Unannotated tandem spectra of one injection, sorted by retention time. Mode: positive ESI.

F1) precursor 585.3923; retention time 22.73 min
m/z:
163.139,204.185,219.141,220.152,221.168,456.369,511.411,528.157,529.265,530.281,567.611,568.529
Abund:
2,2,100,100,45,3,3,18,55,4,7,75

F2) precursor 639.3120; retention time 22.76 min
m/z:
337.024,338.027,339.029,393.087,394.090,395.092,470.122,471.124,525.182,526.185,527.187,582.247,583.250,639.313
Abund:
5,5,3,7,12,9,3,4,3,17,37,22,100,11

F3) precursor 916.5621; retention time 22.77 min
m/z:
147.117,239.047,337.024,393.087,469.118,525.181,581.244,637.307
Abund:
4,3,21,30,10,54,100,7

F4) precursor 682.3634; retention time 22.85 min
m/z:
393.087,525.182,581.244,637.307
Abund:
4,16,100,50

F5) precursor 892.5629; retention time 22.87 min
m/z:
147.117,239.047,256.264,337.024,393.087,469.120,525.181,581.244,637.307
Abund:
3,3,18,17,27,8,51,100,8

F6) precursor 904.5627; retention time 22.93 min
m/z:
147.117,239.047,337.025,393.087,469.119,525.182,581.244,637.307
Abund:
3,3,17,28,9,53,100,8

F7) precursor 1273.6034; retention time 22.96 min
m/z:
469.230,525.191,581.285,637.350
Abund:
3,15,40,100

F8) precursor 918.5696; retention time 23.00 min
m/z:
245.227,246.230,263.237,337.024,393.087,394.090,395.092,525.181,526.185,527.187,581.244,582.247,583.250,637.306,638.310,639.313
Abund:
3,3,2,2,6,6,3,12,24,13,42,100,83,9,29,29

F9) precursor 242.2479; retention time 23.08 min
m/z:
88.061,100.122,102.107,111.137,116.115,121.022,125.079,130.096,139.121,147.159,151.979,159.068,163.151,182.171,183.231,184.143,197.103,206.116,207.146,215.123,224.244,225.218
Abund:
20,6,55,5,7,5,8,11,7,6,4,13,8,10,21,8,11,11,10,12,65,100

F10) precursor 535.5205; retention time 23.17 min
m/z:
245.232,256.202,263.277,268.232,280.243,281.087,503.196,517.544,519.318
Abund:
4,14,9,28,100,3,4,8,7

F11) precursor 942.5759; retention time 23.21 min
m/z:
95.085,147.117,239.047,295.108,337.024,393.087,469.118,525.181,581.243,637.306
Abund:
2,4,4,2,23,32,11,60,100,8

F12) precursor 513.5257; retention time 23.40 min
m/z:
141.032,203.844,256.264,257.267,258.270,432.460
Abund:
2,2,58,100,51,3

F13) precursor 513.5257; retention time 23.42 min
m/z:
256.274,257.264,258.274
Abund:
55,100,58

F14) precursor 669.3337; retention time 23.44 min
m/z:
147.117,175.016,181.027,189.032,227.048,231.079,239.047,241.063,245.094,257.058,283.110,295.110,297.126,313.121,327.137,353.188,369.183,383.199,501.145,557.208,613.270,669.333
Abund:
5,5,68,14,13,2,3,5,14,5,20,2,3,56,2,2,100,3,6,35,24,4

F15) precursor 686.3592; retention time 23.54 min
m/z:
177.170,343.404,357.183,429.272,430.155,431.286,432.292,477.326,521.867,546.474,571.536,583.221,602.442,609.679,621.445,625.566,628.727,641.596,642.639,668.270,669.479,678.544
Abund:
3,3,4,3,4,15,3,5,5,14,4,3,4,3,3,3,5,3,3,18,100,3

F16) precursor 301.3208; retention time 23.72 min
m/z:
125.007,140.014,149.003,154.994,159.128,173.084,189.147,191.098,228.257,240.264,244.050,249.125,255.126,258.323,259.040,265.259,269.319,271.334,273.230,283.354,284.306,285.152
Abund:
3,5,7,3,7,4,7,3,3,11,6,3,8,6,3,3,4,41,5,100,39,9

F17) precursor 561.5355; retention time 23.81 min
m/z:
224.201,256.307,268.109,271.219,289.267,294.257,305.322,306.280,350.247,352.383,367.379,407.384,434.433,443.360,461.443,463.304,499.503,501.479,503.302,515.600,543.491,544.446
Abund:
5,12,4,18,26,14,4,100,5,6,4,4,14,8,9,6,7,13,23,4,32,19

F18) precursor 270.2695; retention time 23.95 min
m/z:
193.097,217.243,234.256,235.174,252.185,253.226
Abund:
3,5,4,20,23,100

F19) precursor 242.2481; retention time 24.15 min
m/z:
100.131,102.136,105.051,107.011,116.045,135.068,144.133,145.008,149.121,157.198,165.023,165.968,169.124,172.203,184.168,189.175,198.198,200.201,201.142,207.150,224.097,225.164
Abund:
4,6,4,8,6,4,5,5,9,4,5,5,11,6,5,6,5,11,9,43,67,100

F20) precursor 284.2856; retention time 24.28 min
m/z:
128.022,150.035,151.127,157.073,164.115,178.207,185.183,199.142,213.224,214.173,227.243,247.214,248.225,249.243,266.260,267.234
Abund:
2,2,2,2,2,2,2,2,2,2,3,6,23,51,41,100

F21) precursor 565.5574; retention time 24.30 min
m/z:
266.189,282.283,283.248,284.233
Abund:
3,54,100,54

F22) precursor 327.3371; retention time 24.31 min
m/z:
132.995,154.984,169.203,174.967,205.087,209.142,215.241,249.201,250.145,251.035,252.115,253.283,255.212,267.336,271.158,273.169,281.344,283.131,291.280,299.299,309.260,310.236
Abund:
10,9,8,6,10,7,9,12,7,100,10,12,12,14,7,9,6,6,12,23,76,14

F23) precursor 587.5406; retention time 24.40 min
m/z:
271.228,282.271,289.259,305.377,306.262,370.248,403.250,425.236,432.259,434.409,457.307,512.448,527.408,529.437,531.307,541.427,544.605,545.362,551.501,569.418,570.435,578.981
Abund:
8,40,10,5,100,8,6,6,5,6,6,5,13,7,6,9,6,9,8,37,18,11

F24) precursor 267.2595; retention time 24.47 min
m/z:
81.097,95.042,96.126,98.110,109.089,111.068,112.129,123.063,125.069,135.180,136.133,137.140,149.137,150.120,151.104,152.159,153.118,164.204,166.181,247.284,248.261,249.267
Abund:
6,10,7,9,9,9,10,6,5,6,9,6,6,9,7,8,6,8,6,12,69,100

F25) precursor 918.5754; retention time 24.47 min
m/z:
282.279,337.024,393.087,469.117,525.181,581.243,637.306
Abund:
2,2,7,2,23,100,28

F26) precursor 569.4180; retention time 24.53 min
m/z:
215.123,282.306,285.251,286.355,287.276,288.293,375.258,397.296,428.460,429.401,437.375,489.326,497.427,509.279,510.335,511.493,534.501,535.682,537.639,550.436,551.641,552.586
Abund:
5,5,12,4,11,100,4,7,29,6,7,6,4,23,4,4,4,4,4,4,33,14

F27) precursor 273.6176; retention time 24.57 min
m/z:
107.024,113.115,123.010,130.979,135.095,153.863,161.071,163.062,172.119,174.118,183.039,189.146,189.970,203.201,204.194,210.059,215.175,216.909,227.171,255.270,256.237,257.278
Abund:
8,16,4,10,18,13,5,4,8,10,11,52,6,18,7,8,5,28,6,100,66,90

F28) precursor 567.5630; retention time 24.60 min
m/z:
249.250,267.217,268.172,282.320,283.341,284.260,285.221,286.337,345.272,351.284,378.305,423.400,425.720,426.372,427.074,439.756,452.476,495.522,507.446,509.370,549.388,550.374
Abund:
3,4,3,22,61,100,71,14,3,4,3,4,3,6,3,3,4,19,18,4,31,5

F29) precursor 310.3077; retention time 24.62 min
m/z:
78.981,81.082,93.036,95.060,109.060,111.109,121.109,123.054,125.124,135.088,209.138,226.171,239.231,265.324,275.281,281.342,292.284,293.254,310.312
Abund:
1,2,1,2,1,1,1,1,1,2,1,1,5,1,5,1,29,16,100

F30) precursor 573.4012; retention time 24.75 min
m/z:
292.162,292.992,294.268,343.329,431.730,432.781,433.951,439.496,443.514,473.531,499.393,512.450,513.475,514.500,520.752,530.474,537.341,538.415,554.892,555.534,556.625,557.435
Abund:
22,30,16,15,16,24,17,10,10,10,17,22,43,24,15,11,15,21,12,100,83,11

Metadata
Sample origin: Homo sapiens
Instrument: LTQ Orbitrap Velos
Treatment: icMERS-CoV infection
Time: 3 hours
Material: Calu-3 2B4 cells
Method: lipidomics, positive mode
Title: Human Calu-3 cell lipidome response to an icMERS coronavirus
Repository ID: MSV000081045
